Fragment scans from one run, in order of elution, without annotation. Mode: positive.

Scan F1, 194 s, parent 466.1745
m/e	103.1160	110.0646	111.0676	164.9211	256.0163	258.0115	337.0235	393.0861	410.0660	449.1469
abundance	3	20	7	2	6	3	20	100	4	9

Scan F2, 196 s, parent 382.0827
m/e	255.9912	280.2208	319.3038	322.2334	324.1076	346.3585	347.3000	350.0183	364.3064	365.1746
abundance	6	6	12	10	87	10	7	100	44	31

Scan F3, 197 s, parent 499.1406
m/e	189.0311	198.9922	213.0079	245.0938	387.0161	443.0785	499.1412
abundance	23	20	3	34	31	100	9

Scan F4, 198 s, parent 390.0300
m/e	305.0086	327.2776	330.1019	332.1929	346.1163	354.3151	358.2504	371.1671	372.1617	373.1989
abundance	15	15	26	17	15	32	14	50	100	81

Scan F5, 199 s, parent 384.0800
m/e	271.1965	272.2192	324.1902	326.1674	349.2140	351.3398	351.9826	365.3636	366.2161	367.2370
abundance	3	6	3	4	6	6	100	5	14	6

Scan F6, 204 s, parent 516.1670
m/e	401.2375	456.2775	458.7405	460.1710	467.8935	473.3730	498.4297	499.1692	507.7365	508.4647
abundance	14	5	8	6	4	12	15	100	21	7

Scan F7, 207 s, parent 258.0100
m/e	116.0929	117.0959	201.0464	258.0121
abundance	1	1	2	100

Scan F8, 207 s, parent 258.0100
m/e	116.1254	117.1509	131.0388	197.1681	199.2236	214.1936	214.9915	239.2012	240.1969	241.1667
abundance	56	33	8	10	18	17	16	100	43	16

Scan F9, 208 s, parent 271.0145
m/e	130.0343	165.1815	167.1127	203.2445	211.1010	213.1542	225.1735	243.0125	252.3197	253.1383
abundance	17	10	9	8	9	8	11	10	8	100

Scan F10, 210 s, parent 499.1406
m/e	189.0312	198.9922	213.0081	245.0939	387.0162	443.0786	499.1418
abundance	24	20	2	34	32	100	9

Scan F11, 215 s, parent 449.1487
m/e	147.1167	260.9922	337.0234	392.1104	393.0854	449.1447
abundance	2	15	60	6	100	17

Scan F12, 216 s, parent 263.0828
m/e	104.9921	109.0046	127.0155	231.0569	249.0677	263.0831
abundance	1	1	1	25	11	100

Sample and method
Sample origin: Homo sapiens
Mass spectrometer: LTQ Velos ETD
Sample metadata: clinical group: reference population, no known metabolic disease; material: cerebrospinal fluid; method: LC-MS/MS lipidomics, positive mode
Data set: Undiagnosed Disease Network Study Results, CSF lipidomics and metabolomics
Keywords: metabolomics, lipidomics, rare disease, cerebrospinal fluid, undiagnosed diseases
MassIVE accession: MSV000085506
